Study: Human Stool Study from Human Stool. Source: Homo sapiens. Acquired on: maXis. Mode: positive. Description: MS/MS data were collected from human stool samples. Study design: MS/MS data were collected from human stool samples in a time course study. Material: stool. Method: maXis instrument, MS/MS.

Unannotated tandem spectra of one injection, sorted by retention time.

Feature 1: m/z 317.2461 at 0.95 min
mz: 99.055, 119.051, 124.038, 129.104, 136.076, 141.063, 143.117, 147.045, 158.094, 210.160, 222.124, 237.051, 239.150, 240.139
Height: 0.11, 0.35, 0.27, 0.56, 1.00, 0.15, 0.14, 0.13, 0.14, 0.13, 0.10, 0.15, 0.19, 0.15

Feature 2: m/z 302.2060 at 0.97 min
mz: 107.062, 108.069, 159.113, 169.066, 184.075, 185.082, 185.164, 186.090, 187.094, 203.137, 204.034, 221.058, 222.063, 223.056
Height: 0.21, 0.29, 0.11, 0.14, 0.08, 0.61, 0.08, 1.00, 0.20, 0.11, 0.12, 0.43, 0.13, 0.20

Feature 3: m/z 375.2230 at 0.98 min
mz: 132.069, 162.095, 164.045, 187.144, 188.146, 197.027, 200.140, 215.139, 228.084, 263.149, 270.251, 329.671, 335.170, 337.186
Height: 0.12, 0.12, 0.12, 1.00, 0.31, 0.14, 0.12, 0.15, 0.14, 0.13, 0.12, 0.12, 0.13, 0.15

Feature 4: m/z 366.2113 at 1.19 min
mz: 107.054, 110.071, 148.050, 173.127, 178.134, 223.155, 240.143, 262.133, 265.852, 283.134, 299.122, 301.143, 302.888, 325.153
Height: 0.13, 0.27, 0.13, 0.13, 0.73, 1.00, 0.14, 0.19, 0.15, 0.14, 0.18, 0.17, 0.13, 0.15

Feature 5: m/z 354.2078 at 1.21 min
mz: 91.057, 107.052, 119.050, 129.103, 136.076, 137.079, 145.071, 147.045, 181.098, 222.125, 239.149, 240.136, 321.195, 339.200
Height: 0.17, 0.10, 0.29, 0.52, 1.00, 0.17, 0.10, 0.15, 0.15, 0.14, 0.16, 0.22, 0.12, 0.11

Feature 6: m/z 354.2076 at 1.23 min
mz: 91.056, 119.050, 129.102, 136.076, 137.077, 147.044, 181.096, 183.148, 228.175, 239.149, 240.135, 241.136, 293.206, 339.202
Height: 0.08, 0.11, 0.50, 1.00, 0.15, 0.26, 0.18, 0.14, 0.08, 0.19, 0.20, 0.10, 0.08, 0.11

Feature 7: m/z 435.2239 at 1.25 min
mz: 102.057, 120.080, 176.109, 186.089, 186.113, 186.833, 187.106, 187.147, 192.084, 221.126, 282.092, 337.191, 347.193, 418.227
Height: 0.16, 0.39, 0.76, 0.16, 0.31, 0.18, 1.00, 0.18, 0.17, 0.44, 0.16, 0.17, 0.17, 0.16

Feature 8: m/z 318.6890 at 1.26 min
mz: 90.934, 91.055, 119.049, 129.103, 130.107, 136.077, 137.078, 147.044, 183.148, 222.123, 223.149, 239.147, 240.135, 310.235
Height: 0.12, 0.20, 0.26, 0.90, 0.12, 1.00, 0.22, 0.32, 0.10, 0.21, 0.10, 0.26, 0.10, 0.09

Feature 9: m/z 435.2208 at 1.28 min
mz: 120.082, 121.080, 153.946, 154.024, 164.106, 176.106, 187.108, 188.111, 250.126, 299.125, 327.156, 327.184, 330.172, 345.188
Height: 0.26, 0.26, 0.10, 0.10, 0.10, 0.39, 1.00, 0.12, 0.12, 0.12, 0.14, 0.14, 0.17, 0.16

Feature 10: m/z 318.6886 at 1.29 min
mz: 91.056, 110.073, 118.066, 119.050, 128.082, 129.103, 136.076, 137.081, 147.044, 181.096, 222.122, 239.148, 240.135, 311.205
Height: 0.20, 0.08, 0.10, 0.24, 0.09, 0.31, 1.00, 0.16, 0.22, 0.13, 0.13, 0.18, 0.22, 0.08

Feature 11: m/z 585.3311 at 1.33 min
mz: 177.225, 211.155, 215.141, 228.177, 235.066, 255.188, 284.129, 299.224, 300.216, 371.202, 372.199, 440.492, 556.247, 585.329
Height: 0.19, 0.22, 0.28, 0.26, 0.17, 0.18, 0.17, 0.36, 0.19, 1.00, 0.20, 0.19, 0.17, 0.62

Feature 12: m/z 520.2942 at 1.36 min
mz: 128.061, 173.128, 174.133, 187.147, 201.123, 207.094, 207.120, 215.135, 217.084, 251.155, 302.172, 314.216, 341.235, 373.165
Height: 0.13, 1.00, 0.16, 0.21, 0.90, 0.21, 0.13, 0.50, 0.14, 0.13, 0.20, 0.26, 0.17, 0.15

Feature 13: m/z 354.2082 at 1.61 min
mz: 91.056, 119.049, 129.103, 136.076, 137.079, 147.045, 181.097, 222.123, 239.149, 240.135, 256.164, 311.210, 321.190, 339.201
Height: 0.17, 0.21, 0.41, 1.00, 0.11, 0.16, 0.14, 0.07, 0.24, 0.22, 0.08, 0.07, 0.07, 0.15

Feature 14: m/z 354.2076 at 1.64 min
mz: 119.050, 129.103, 136.076, 137.080, 147.044, 181.097, 183.149, 189.124, 222.121, 239.151, 240.134, 311.205, 321.186, 339.199
Height: 0.20, 0.38, 1.00, 0.12, 0.16, 0.19, 0.06, 0.06, 0.06, 0.16, 0.17, 0.09, 0.08, 0.06

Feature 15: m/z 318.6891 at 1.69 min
mz: 91.055, 110.072, 119.050, 120.053, 129.103, 136.076, 137.080, 147.044, 181.098, 183.149, 222.122, 239.149, 240.135, 256.166
Height: 0.15, 0.06, 0.27, 0.05, 0.55, 1.00, 0.13, 0.17, 0.06, 0.06, 0.12, 0.15, 0.19, 0.06

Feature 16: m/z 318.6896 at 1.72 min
mz: 91.056, 107.049, 119.050, 129.103, 130.108, 136.076, 137.078, 147.044, 181.096, 210.157, 222.125, 239.150, 240.134, 256.164
Height: 0.10, 0.06, 0.27, 0.64, 0.06, 1.00, 0.14, 0.17, 0.06, 0.04, 0.08, 0.21, 0.13, 0.07

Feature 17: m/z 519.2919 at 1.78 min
mz: 158.093, 173.130, 186.084, 187.139, 189.088, 197.134, 198.088, 201.121, 215.136, 216.098, 226.083, 302.167, 311.172, 341.179
Height: 0.46, 1.00, 0.48, 0.42, 0.19, 0.22, 0.19, 0.57, 0.39, 0.23, 0.19, 0.19, 0.36, 0.21

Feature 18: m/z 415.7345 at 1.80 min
mz: 129.102, 157.095, 167.083, 169.096, 185.093, 185.165, 209.091, 213.157, 226.119, 244.127, 248.161, 284.123, 371.153, 412.214
Height: 1.00, 0.56, 0.28, 0.29, 0.46, 0.96, 0.32, 0.38, 0.50, 0.67, 0.40, 0.61, 0.26, 0.28

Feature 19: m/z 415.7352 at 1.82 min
mz: 129.102, 141.103, 157.096, 185.094, 185.164, 186.167, 209.093, 213.161, 226.118, 244.128, 248.164, 266.140, 284.123, 363.189
Height: 1.00, 0.38, 0.47, 0.37, 0.86, 0.28, 0.36, 0.41, 0.55, 0.38, 0.26, 0.24, 0.61, 0.36

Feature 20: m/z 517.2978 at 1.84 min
mz: 158.089, 173.130, 186.084, 187.144, 189.122, 201.125, 207.096, 215.137, 216.096, 269.115, 303.169, 311.172, 372.216, 400.218
Height: 0.60, 1.00, 0.37, 0.46, 0.40, 0.75, 0.31, 0.35, 0.41, 0.32, 0.31, 0.31, 0.24, 0.25

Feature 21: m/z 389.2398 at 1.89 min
mz: 129.101, 136.076, 137.080, 157.133, 159.111, 169.092, 178.997, 185.126, 187.108, 205.116, 222.129, 240.134, 258.143, 360.235
Height: 0.49, 1.00, 0.27, 0.21, 0.17, 0.26, 0.20, 0.27, 0.18, 0.37, 0.20, 0.20, 0.19, 0.22

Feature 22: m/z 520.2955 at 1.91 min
mz: 158.092, 171.078, 172.077, 173.127, 186.086, 187.143, 189.086, 197.125, 201.123, 207.097, 215.142, 216.100, 287.135, 314.206
Height: 0.22, 0.22, 0.19, 1.00, 0.28, 0.42, 0.30, 0.23, 0.95, 0.31, 0.24, 0.21, 0.20, 0.32

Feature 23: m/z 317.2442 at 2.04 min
mz: 91.054, 110.072, 119.050, 129.102, 130.084, 136.076, 137.078, 147.045, 181.099, 195.111, 220.107, 240.134, 251.151, 294.177
Height: 0.13, 0.30, 0.23, 0.48, 0.13, 1.00, 0.14, 0.37, 0.14, 0.12, 0.14, 0.24, 0.16, 0.12

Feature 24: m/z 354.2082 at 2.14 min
mz: 91.055, 101.070, 119.050, 129.102, 136.076, 138.127, 147.043, 181.097, 222.123, 239.150, 240.136, 256.168, 311.207, 339.205
Height: 0.11, 0.09, 0.21, 0.40, 1.00, 0.09, 0.14, 0.08, 0.10, 0.24, 0.14, 0.11, 0.10, 0.11

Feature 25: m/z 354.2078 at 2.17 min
mz: 91.058, 119.050, 129.103, 136.076, 137.080, 147.044, 181.096, 207.115, 222.124, 239.149, 240.133, 311.208, 321.192, 339.203
Height: 0.07, 0.14, 0.30, 1.00, 0.09, 0.09, 0.08, 0.05, 0.05, 0.11, 0.16, 0.07, 0.06, 0.06

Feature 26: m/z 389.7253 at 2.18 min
mz: 129.104, 136.076, 159.110, 169.103, 178.050, 187.108, 196.060, 205.120, 207.113, 239.146, 240.134, 307.133, 345.196, 347.191
Height: 0.51, 1.00, 0.31, 0.14, 0.53, 0.14, 0.46, 0.17, 0.26, 0.27, 0.45, 0.18, 0.17, 0.15

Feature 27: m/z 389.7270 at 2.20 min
mz: 118.087, 129.102, 136.039, 136.076, 157.134, 159.076, 159.110, 178.049, 185.128, 196.062, 222.123, 239.149, 240.134, 292.125
Height: 0.24, 0.42, 0.37, 1.00, 0.22, 0.14, 0.33, 0.48, 0.29, 0.32, 0.16, 0.22, 0.36, 0.16

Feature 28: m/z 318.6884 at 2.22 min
mz: 110.072, 119.049, 129.101, 136.075, 136.102, 166.060, 192.075, 208.032, 209.140, 220.109, 237.133, 239.148, 251.148, 258.148
Height: 1.00, 0.30, 0.53, 0.81, 0.18, 0.63, 0.22, 0.19, 0.22, 0.35, 0.34, 0.31, 0.23, 0.33

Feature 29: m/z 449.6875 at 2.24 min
mz: 110.070, 129.100, 133.057, 136.078, 166.063, 181.104, 208.022, 208.111, 209.105, 209.142, 213.087, 230.114, 240.129, 309.187
Height: 0.33, 0.34, 0.20, 0.39, 0.26, 0.68, 0.18, 0.18, 1.00, 0.21, 0.19, 0.28, 0.19, 0.18

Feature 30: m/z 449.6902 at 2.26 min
mz: 110.071, 129.103, 136.077, 166.061, 181.110, 182.108, 192.077, 209.102, 230.116, 231.111, 240.133, 267.166, 308.174, 352.154
Height: 0.28, 0.16, 0.40, 0.13, 0.29, 0.14, 0.25, 1.00, 0.30, 0.13, 0.17, 0.14, 0.17, 0.14

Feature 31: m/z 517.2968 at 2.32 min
mz: 141.064, 158.096, 161.092, 171.079, 173.126, 186.088, 189.088, 189.125, 199.139, 213.163, 242.152, 270.145, 288.152, 311.171
Height: 0.32, 0.44, 0.58, 0.75, 0.32, 0.40, 0.40, 0.37, 0.41, 0.34, 0.34, 1.00, 0.50, 0.45

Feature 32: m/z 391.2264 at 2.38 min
mz: 129.102, 136.039, 136.076, 162.092, 178.053, 207.111, 216.099, 226.119, 239.149, 257.162, 297.159, 309.154, 327.160, 329.178
Height: 0.83, 0.16, 1.00, 0.12, 0.12, 0.32, 0.14, 0.15, 0.26, 0.20, 0.13, 0.12, 0.17, 0.18

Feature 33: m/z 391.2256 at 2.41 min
mz: 120.080, 129.102, 130.106, 136.076, 137.079, 147.111, 157.094, 169.096, 185.165, 208.111, 239.150, 284.123, 327.156, 329.178
Height: 0.30, 1.00, 0.22, 0.97, 0.23, 0.20, 0.23, 0.24, 0.26, 0.21, 0.31, 0.20, 0.27, 0.21

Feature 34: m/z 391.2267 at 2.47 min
mz: 129.103, 136.077, 141.102, 147.113, 157.098, 185.093, 185.165, 207.113, 216.098, 226.119, 240.130, 246.179, 284.124, 327.163
Height: 1.00, 0.50, 0.60, 0.31, 0.43, 0.22, 0.49, 0.36, 0.23, 0.28, 0.22, 0.21, 0.40, 0.25

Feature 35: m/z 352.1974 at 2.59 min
mz: 110.073, 129.101, 136.076, 156.076, 164.119, 166.060, 173.127, 178.136, 209.141, 220.106, 223.159, 237.135, 240.137, 350.216
Height: 0.83, 1.00, 0.39, 0.22, 0.34, 0.63, 0.44, 0.29, 0.36, 0.39, 0.23, 0.50, 0.24, 0.25

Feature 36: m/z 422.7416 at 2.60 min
mz: 110.072, 129.102, 141.103, 157.099, 185.092, 185.164, 186.168, 213.159, 226.116, 244.129, 262.173, 284.120, 371.155, 412.216
Height: 0.27, 0.90, 0.36, 0.57, 0.50, 0.54, 0.27, 0.26, 1.00, 0.40, 0.27, 0.36, 0.31, 0.26

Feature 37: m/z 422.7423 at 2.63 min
mz: 129.103, 134.081, 157.097, 169.097, 185.092, 185.164, 186.167, 213.161, 226.119, 244.131, 262.174, 284.125, 371.153, 412.213
Height: 0.88, 0.34, 0.88, 0.45, 0.42, 1.00, 0.37, 0.41, 0.89, 0.49, 0.45, 0.51, 0.38, 0.42

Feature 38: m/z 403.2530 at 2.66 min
mz: 128.108, 138.091, 146.117, 155.119, 159.093, 172.070, 173.128, 183.110, 187.145, 197.126, 201.121, 203.139, 215.144, 226.116
Height: 0.23, 0.19, 0.24, 0.22, 0.21, 0.37, 0.55, 0.58, 1.00, 0.19, 0.40, 0.38, 0.48, 0.24

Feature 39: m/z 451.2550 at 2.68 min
mz: 110.072, 129.103, 143.117, 171.111, 185.095, 185.165, 207.113, 209.142, 226.115, 244.129, 284.124, 284.199, 412.217, 434.223
Height: 0.25, 0.65, 1.00, 0.58, 0.23, 0.22, 0.30, 0.23, 0.40, 0.38, 0.31, 0.24, 0.46, 0.23

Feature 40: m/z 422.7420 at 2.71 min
mz: 129.102, 141.103, 157.096, 169.097, 185.091, 185.164, 213.158, 226.117, 244.128, 256.129, 273.151, 284.124, 377.202, 412.216
Height: 0.97, 0.36, 0.79, 0.31, 0.37, 1.00, 0.31, 0.39, 0.49, 0.25, 0.19, 0.57, 0.19, 0.22

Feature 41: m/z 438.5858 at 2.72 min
mz: 129.102, 141.102, 155.118, 157.097, 169.099, 185.091, 185.164, 201.120, 213.156, 238.118, 244.129, 284.124, 299.171, 328.146
Height: 1.00, 0.23, 0.18, 0.43, 0.21, 0.24, 0.58, 0.18, 0.24, 0.19, 0.29, 0.20, 0.19, 0.21

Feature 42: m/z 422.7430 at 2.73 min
mz: 129.102, 141.103, 157.097, 169.097, 173.127, 185.091, 185.164, 209.092, 213.159, 226.118, 238.118, 244.129, 284.124, 371.158
Height: 0.85, 0.39, 0.46, 0.35, 0.24, 0.49, 1.00, 0.23, 0.32, 0.44, 0.24, 0.47, 0.57, 0.26

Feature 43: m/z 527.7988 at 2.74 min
mz: 116.071, 129.102, 136.075, 161.091, 171.077, 173.128, 175.116, 185.164, 189.087, 198.121, 216.136, 270.144, 271.148, 466.271
Height: 0.31, 0.81, 0.25, 0.91, 0.61, 0.26, 0.66, 0.26, 0.72, 0.27, 0.50, 1.00, 0.25, 0.30

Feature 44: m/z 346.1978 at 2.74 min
mz: 93.048, 110.073, 111.073, 166.061, 166.088, 181.108, 187.110, 192.081, 209.104, 215.136, 220.109, 237.132, 251.150, 290.158
Height: 0.15, 1.00, 0.26, 0.59, 0.32, 0.25, 0.20, 0.17, 0.24, 0.17, 0.29, 0.34, 0.16, 0.16

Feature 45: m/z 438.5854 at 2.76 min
mz: 129.103, 141.103, 155.120, 157.097, 169.097, 173.128, 185.090, 185.165, 213.161, 216.097, 226.120, 284.122, 289.180, 315.164
Height: 1.00, 0.17, 0.13, 0.38, 0.16, 0.14, 0.22, 0.56, 0.25, 0.22, 0.19, 0.26, 0.15, 0.14

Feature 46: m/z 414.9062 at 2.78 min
mz: 129.102, 141.103, 157.097, 169.098, 173.132, 185.091, 185.164, 209.092, 216.099, 218.151, 226.118, 244.128, 284.122, 344.191
Height: 1.00, 0.19, 0.45, 0.22, 0.21, 0.21, 0.47, 0.21, 0.22, 0.31, 0.21, 0.17, 0.31, 0.21

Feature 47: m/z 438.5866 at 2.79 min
mz: 129.103, 141.102, 157.097, 169.097, 185.093, 185.165, 201.123, 213.160, 216.097, 226.118, 244.127, 284.123, 289.189, 315.163
Height: 1.00, 0.27, 0.42, 0.18, 0.19, 0.67, 0.11, 0.25, 0.23, 0.24, 0.15, 0.28, 0.16, 0.10

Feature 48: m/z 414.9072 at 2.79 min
mz: 129.102, 141.104, 157.097, 173.128, 185.093, 185.165, 201.123, 213.159, 216.096, 218.148, 226.118, 244.130, 284.126, 412.221
Height: 1.00, 0.35, 0.46, 0.15, 0.27, 0.57, 0.23, 0.14, 0.26, 0.26, 0.29, 0.21, 0.29, 0.14

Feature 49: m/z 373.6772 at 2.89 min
mz: 103.056, 110.072, 120.081, 121.087, 129.102, 156.075, 159.088, 166.058, 175.072, 185.052, 203.065, 209.103, 227.112, 260.088
Height: 0.10, 0.32, 1.00, 0.10, 0.13, 0.37, 0.12, 0.09, 0.15, 0.11, 0.17, 0.09, 0.19, 0.13

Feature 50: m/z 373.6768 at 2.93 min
mz: 103.055, 110.071, 120.081, 129.103, 136.076, 156.077, 162.090, 171.116, 185.129, 200.141, 203.071, 209.100, 224.177, 227.114
Height: 0.14, 0.34, 1.00, 0.17, 0.09, 0.36, 0.11, 0.09, 0.09, 0.10, 0.09, 0.13, 0.09, 0.14

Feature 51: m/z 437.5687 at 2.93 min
mz: 102.056, 110.072, 120.066, 129.104, 166.060, 199.107, 209.141, 220.108, 223.159, 237.134, 238.137, 251.150, 350.218, 356.143
Height: 0.17, 0.44, 0.36, 0.15, 0.47, 0.27, 0.25, 0.34, 0.16, 1.00, 0.16, 0.24, 0.39, 0.16

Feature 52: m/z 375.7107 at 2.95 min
mz: 103.056, 110.024, 110.072, 120.081, 121.085, 129.102, 155.118, 156.077, 159.092, 183.111, 186.126, 200.139, 221.127, 269.164
Height: 0.15, 0.09, 0.09, 1.00, 0.10, 0.28, 0.24, 0.14, 0.09, 0.12, 0.12, 0.38, 0.11, 0.15

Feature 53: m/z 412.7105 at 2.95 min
mz: 110.071, 129.101, 130.053, 148.060, 166.060, 209.138, 215.141, 220.110, 227.104, 233.141, 237.134, 251.147, 290.158, 350.221
Height: 0.34, 0.28, 0.22, 0.26, 0.82, 0.48, 0.34, 0.43, 0.31, 0.25, 1.00, 0.30, 0.25, 0.54

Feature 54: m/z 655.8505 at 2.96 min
mz: 110.072, 129.103, 164.117, 166.062, 220.107, 227.104, 237.134, 238.138, 240.133, 251.148, 350.216, 356.144, 451.266, 484.237
Height: 0.43, 0.32, 0.35, 0.61, 0.38, 0.33, 1.00, 0.20, 0.26, 0.24, 0.38, 0.25, 0.31, 0.23

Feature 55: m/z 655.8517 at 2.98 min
mz: 110.073, 129.102, 166.060, 209.140, 220.108, 223.156, 227.102, 237.133, 238.135, 240.133, 251.152, 350.216, 356.142, 451.266
Height: 0.18, 0.22, 0.45, 0.24, 0.34, 0.13, 0.21, 1.00, 0.13, 0.12, 0.16, 0.35, 0.14, 0.22

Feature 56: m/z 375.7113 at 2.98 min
mz: 103.055, 120.082, 121.086, 129.102, 141.103, 155.118, 165.101, 168.113, 183.114, 186.125, 200.139, 259.177, 309.192, 322.173
Height: 0.13, 1.00, 0.14, 0.34, 0.19, 0.20, 0.08, 0.11, 0.20, 0.13, 0.25, 0.14, 0.09, 0.11

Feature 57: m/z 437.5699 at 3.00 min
mz: 110.072, 120.066, 129.102, 166.061, 180.112, 199.108, 209.139, 220.107, 223.154, 227.103, 237.134, 240.134, 251.149, 350.218
Height: 0.70, 0.36, 0.31, 0.61, 0.20, 0.23, 0.29, 0.41, 0.21, 0.24, 1.00, 0.18, 0.27, 0.41

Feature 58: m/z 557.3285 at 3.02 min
mz: 143.117, 157.096, 171.113, 172.116, 173.128, 185.091, 185.166, 187.107, 188.110, 201.123, 274.139, 284.196, 371.229, 372.227
Height: 0.31, 0.13, 0.47, 0.09, 0.09, 0.10, 0.14, 1.00, 0.12, 0.17, 0.22, 0.23, 0.13, 0.09

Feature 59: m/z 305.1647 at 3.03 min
mz: 120.080, 128.106, 129.103, 130.105, 139.086, 156.111, 173.128, 184.108, 209.091, 226.117, 244.131, 262.139, 277.150, 294.181
Height: 0.26, 0.13, 1.00, 0.15, 0.14, 0.09, 0.51, 0.32, 0.47, 0.35, 0.23, 0.13, 0.12, 0.12

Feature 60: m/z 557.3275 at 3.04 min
mz: 143.119, 157.098, 171.112, 172.114, 185.092, 185.164, 187.107, 187.138, 188.108, 201.122, 274.137, 275.141, 284.194, 371.228
Height: 0.17, 0.07, 0.53, 0.07, 0.09, 0.09, 1.00, 0.07, 0.10, 0.12, 0.29, 0.10, 0.19, 0.10

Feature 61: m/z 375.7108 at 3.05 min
mz: 103.056, 110.074, 120.081, 121.085, 129.103, 138.092, 139.087, 141.103, 155.117, 183.114, 186.126, 200.139, 252.171, 294.181
Height: 0.09, 0.07, 1.00, 0.10, 0.29, 0.08, 0.08, 0.18, 0.17, 0.13, 0.12, 0.33, 0.12, 0.09

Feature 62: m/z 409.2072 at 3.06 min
mz: 110.074, 129.103, 130.105, 132.085, 166.083, 173.129, 187.144, 201.122, 216.129, 219.114, 237.129, 251.150, 294.151, 310.173
Height: 0.33, 0.89, 0.29, 0.26, 0.21, 1.00, 0.19, 0.26, 0.57, 0.23, 0.19, 0.19, 0.20, 0.35

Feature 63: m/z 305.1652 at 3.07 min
mz: 120.081, 128.107, 129.103, 130.087, 130.106, 139.087, 173.128, 184.108, 209.093, 210.090, 226.118, 227.105, 244.128, 294.182
Height: 0.19, 0.13, 1.00, 0.08, 0.11, 0.09, 0.69, 0.18, 0.30, 0.08, 0.23, 0.10, 0.16, 0.09

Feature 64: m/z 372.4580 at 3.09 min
mz: 110.072, 115.050, 120.082, 129.102, 136.087, 141.104, 157.060, 166.060, 176.107, 181.108, 209.102, 227.113, 251.149, 253.166
Height: 1.00, 0.09, 0.34, 0.15, 0.13, 0.12, 0.15, 0.14, 0.20, 0.26, 0.27, 0.13, 0.12, 0.14

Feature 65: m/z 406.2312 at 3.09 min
mz: 110.071, 120.081, 128.107, 129.103, 130.105, 136.075, 166.060, 173.129, 174.131, 201.123, 216.133, 237.135, 310.175, 397.212
Height: 0.20, 0.12, 0.15, 0.67, 0.12, 0.13, 0.20, 1.00, 0.16, 0.15, 0.31, 0.22, 0.15, 0.13

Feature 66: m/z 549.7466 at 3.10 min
mz: 110.071, 132.102, 166.060, 167.081, 181.108, 184.108, 192.077, 209.103, 210.108, 212.104, 238.119, 283.141, 308.171, 538.223
Height: 0.27, 0.17, 0.26, 0.30, 0.29, 0.20, 0.24, 1.00, 0.17, 0.38, 0.29, 0.19, 0.25, 0.42

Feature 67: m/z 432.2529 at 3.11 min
mz: 118.086, 119.049, 129.103, 136.076, 143.118, 147.044, 175.107, 181.097, 183.149, 240.137, 246.147, 292.128, 311.211, 327.243
Height: 0.08, 0.09, 0.41, 1.00, 0.08, 0.15, 0.26, 0.21, 0.09, 0.23, 0.11, 0.11, 0.08, 0.08

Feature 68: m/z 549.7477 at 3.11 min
mz: 110.071, 136.087, 181.109, 192.076, 209.103, 209.136, 212.102, 237.133, 238.119, 308.178, 351.200, 423.198, 452.197, 538.226
Height: 0.48, 0.18, 0.27, 0.35, 1.00, 0.22, 0.40, 0.23, 0.35, 0.20, 0.32, 0.21, 0.20, 0.46

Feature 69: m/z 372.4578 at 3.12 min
mz: 110.072, 120.081, 129.103, 136.085, 141.102, 157.061, 169.098, 176.107, 181.108, 201.123, 209.104, 221.128, 227.113, 251.148
Height: 1.00, 0.41, 0.13, 0.12, 0.18, 0.11, 0.12, 0.23, 0.21, 0.09, 0.24, 0.10, 0.12, 0.09

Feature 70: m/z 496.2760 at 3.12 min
mz: 110.072, 120.080, 129.103, 175.070, 181.109, 185.093, 185.161, 201.122, 209.103, 215.138, 223.152, 251.151, 253.163, 484.283
Height: 1.00, 0.25, 0.61, 0.19, 0.37, 0.29, 0.58, 0.46, 0.42, 0.25, 0.26, 0.34, 0.27, 0.20

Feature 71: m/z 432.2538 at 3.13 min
mz: 118.087, 119.050, 129.103, 136.076, 137.079, 147.045, 175.108, 181.098, 183.149, 239.150, 240.134, 275.102, 292.129, 321.195
Height: 0.13, 0.15, 0.37, 1.00, 0.12, 0.18, 0.17, 0.17, 0.08, 0.10, 0.17, 0.08, 0.10, 0.10

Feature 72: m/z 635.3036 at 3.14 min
mz: 120.081, 173.092, 181.098, 187.107, 188.111, 199.109, 201.087, 221.128, 249.123, 288.154, 348.153, 404.176, 432.197, 449.202
Height: 0.27, 0.16, 0.10, 1.00, 0.13, 0.09, 0.53, 0.23, 0.13, 0.24, 0.18, 0.13, 0.12, 0.18

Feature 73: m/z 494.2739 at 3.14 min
mz: 110.072, 129.102, 136.077, 157.061, 157.095, 159.073, 166.062, 185.163, 201.121, 209.104, 215.140, 223.157, 251.151, 372.216
Height: 1.00, 0.69, 0.40, 0.38, 0.35, 0.36, 0.46, 0.55, 0.50, 0.83, 0.34, 0.37, 0.39, 0.33

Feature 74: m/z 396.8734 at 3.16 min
mz: 103.055, 110.073, 120.082, 121.085, 129.102, 130.087, 147.113, 167.094, 195.088, 197.102, 201.123, 208.074, 225.100, 282.121
Height: 0.17, 0.33, 1.00, 0.15, 0.10, 0.09, 0.16, 0.09, 0.13, 0.12, 0.24, 0.09, 0.20, 0.11

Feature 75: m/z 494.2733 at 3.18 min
mz: 110.072, 120.080, 121.085, 129.103, 136.075, 157.062, 166.060, 201.120, 203.067, 209.100, 215.141, 220.105, 331.220, 463.747
Height: 1.00, 0.60, 0.39, 0.53, 0.63, 0.39, 0.33, 0.29, 0.28, 0.74, 0.53, 0.30, 0.33, 0.34

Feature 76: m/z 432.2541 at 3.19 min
mz: 118.087, 119.050, 129.103, 136.076, 137.080, 147.044, 175.108, 181.097, 183.148, 239.150, 240.135, 275.101, 292.127, 339.203
Height: 0.13, 0.12, 0.32, 1.00, 0.10, 0.14, 0.18, 0.22, 0.07, 0.14, 0.16, 0.06, 0.08, 0.07

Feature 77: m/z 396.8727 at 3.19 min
mz: 103.055, 110.072, 120.082, 121.084, 129.102, 130.086, 147.112, 195.088, 197.103, 201.124, 208.072, 225.097, 264.107, 282.119
Height: 0.16, 0.32, 1.00, 0.06, 0.07, 0.10, 0.10, 0.13, 0.09, 0.27, 0.08, 0.15, 0.07, 0.10

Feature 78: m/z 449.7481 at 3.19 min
mz: 116.072, 129.104, 143.081, 161.093, 171.077, 173.128, 185.166, 189.087, 201.124, 216.133, 270.147, 293.150, 310.175, 397.206
Height: 0.57, 1.00, 0.25, 0.37, 0.39, 0.44, 0.26, 0.34, 0.19, 0.37, 0.24, 0.16, 0.33, 0.18

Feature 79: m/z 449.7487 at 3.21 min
mz: 116.072, 129.103, 143.082, 161.091, 171.076, 173.129, 185.164, 189.088, 198.124, 216.135, 270.143, 310.174, 317.179, 397.209
Height: 0.40, 1.00, 0.22, 0.39, 0.37, 0.19, 0.29, 0.38, 0.09, 0.38, 0.15, 0.17, 0.13, 0.15

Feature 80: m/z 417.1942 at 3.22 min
mz: 103.055, 110.072, 111.076, 120.082, 167.092, 195.089, 197.105, 201.123, 217.097, 225.099, 235.107, 282.122, 310.117, 371.164
Height: 0.13, 0.34, 0.09, 1.00, 0.07, 0.26, 0.14, 0.12, 0.10, 0.18, 0.11, 0.09, 0.07, 0.10

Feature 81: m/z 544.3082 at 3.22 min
mz: 129.103, 141.066, 157.097, 158.094, 186.086, 203.139, 212.103, 228.133, 257.128, 297.118, 297.152, 325.148, 325.185, 413.212
Height: 0.47, 0.23, 0.72, 0.43, 1.00, 0.35, 0.38, 0.43, 0.27, 0.22, 0.37, 0.26, 0.31, 0.25

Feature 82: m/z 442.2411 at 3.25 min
mz: 110.072, 116.071, 129.103, 134.082, 166.061, 199.108, 209.139, 220.107, 223.156, 227.101, 237.134, 251.148, 350.218, 356.147
Height: 0.74, 0.42, 0.54, 0.68, 0.65, 0.29, 0.27, 0.55, 0.25, 0.32, 1.00, 0.49, 0.30, 0.25

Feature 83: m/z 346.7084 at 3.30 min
mz: 110.071, 136.082, 178.133, 187.107, 192.077, 201.129, 209.101, 247.163, 262.127, 266.069, 280.139, 281.079, 281.146, 322.177
Height: 1.00, 0.18, 0.23, 0.28, 0.13, 0.14, 0.28, 0.13, 0.30, 0.12, 0.36, 0.16, 0.13, 0.13

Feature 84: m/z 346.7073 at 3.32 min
mz: 110.071, 116.072, 166.061, 181.108, 185.122, 187.105, 192.075, 206.134, 209.101, 223.152, 224.157, 253.161, 262.125, 280.138
Height: 1.00, 0.13, 0.15, 0.20, 0.12, 0.15, 0.16, 0.15, 0.14, 0.14, 0.14, 0.15, 0.13, 0.38

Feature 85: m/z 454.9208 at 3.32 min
mz: 110.072, 110.099, 122.073, 129.102, 167.089, 171.109, 178.061, 186.088, 195.086, 200.139, 209.103, 210.094, 216.100, 252.110
Height: 1.00, 0.28, 0.32, 0.34, 0.47, 0.35, 0.30, 0.40, 0.30, 0.33, 0.28, 0.34, 0.64, 0.33

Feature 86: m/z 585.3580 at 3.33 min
mz: 129.103, 136.076, 161.086, 171.149, 175.119, 185.092, 187.108, 199.144, 202.081, 269.123, 274.137, 282.186, 312.226, 560.277
Height: 0.16, 0.15, 0.15, 0.44, 0.15, 0.20, 1.00, 0.68, 0.21, 0.15, 0.42, 0.22, 0.36, 0.16

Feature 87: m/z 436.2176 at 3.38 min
mz: 110.072, 120.081, 141.103, 169.097, 181.103, 186.091, 204.100, 209.102, 209.140, 227.113, 231.112, 237.135, 249.123, 397.218
Height: 0.72, 0.79, 0.20, 0.37, 0.15, 0.27, 0.14, 0.19, 0.16, 1.00, 0.49, 0.14, 0.48, 0.14

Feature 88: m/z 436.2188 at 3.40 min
mz: 110.072, 120.081, 141.103, 169.097, 186.092, 199.108, 204.102, 209.103, 227.113, 228.117, 231.112, 249.123, 270.143, 326.180
Height: 0.96, 0.82, 0.19, 0.40, 0.42, 0.13, 0.12, 0.15, 1.00, 0.12, 0.48, 0.44, 0.15, 0.13

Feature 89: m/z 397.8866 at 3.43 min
mz: 110.072, 120.081, 129.104, 130.106, 131.083, 136.084, 166.061, 175.065, 178.135, 209.101, 251.149, 260.190, 266.157, 285.135
Height: 1.00, 0.31, 0.19, 0.15, 0.35, 0.14, 0.18, 0.16, 0.13, 0.15, 0.16, 0.15, 0.20, 0.15

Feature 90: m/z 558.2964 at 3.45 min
mz: 110.072, 120.081, 129.103, 178.133, 221.128, 223.154, 230.075, 237.123, 251.149, 343.160, 348.166, 366.177, 480.217, 558.293
Height: 1.00, 0.40, 0.38, 0.23, 0.21, 0.78, 0.22, 0.21, 0.41, 0.22, 0.16, 0.13, 0.20, 0.18

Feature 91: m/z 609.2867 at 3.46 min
mz: 120.081, 143.117, 207.112, 217.099, 235.107, 260.087, 286.139, 303.170, 332.122, 345.176, 373.171, 407.155, 492.243, 520.240
Height: 1.00, 0.17, 0.36, 0.16, 0.28, 0.47, 0.24, 0.15, 0.17, 0.22, 0.24, 0.34, 0.39, 0.25
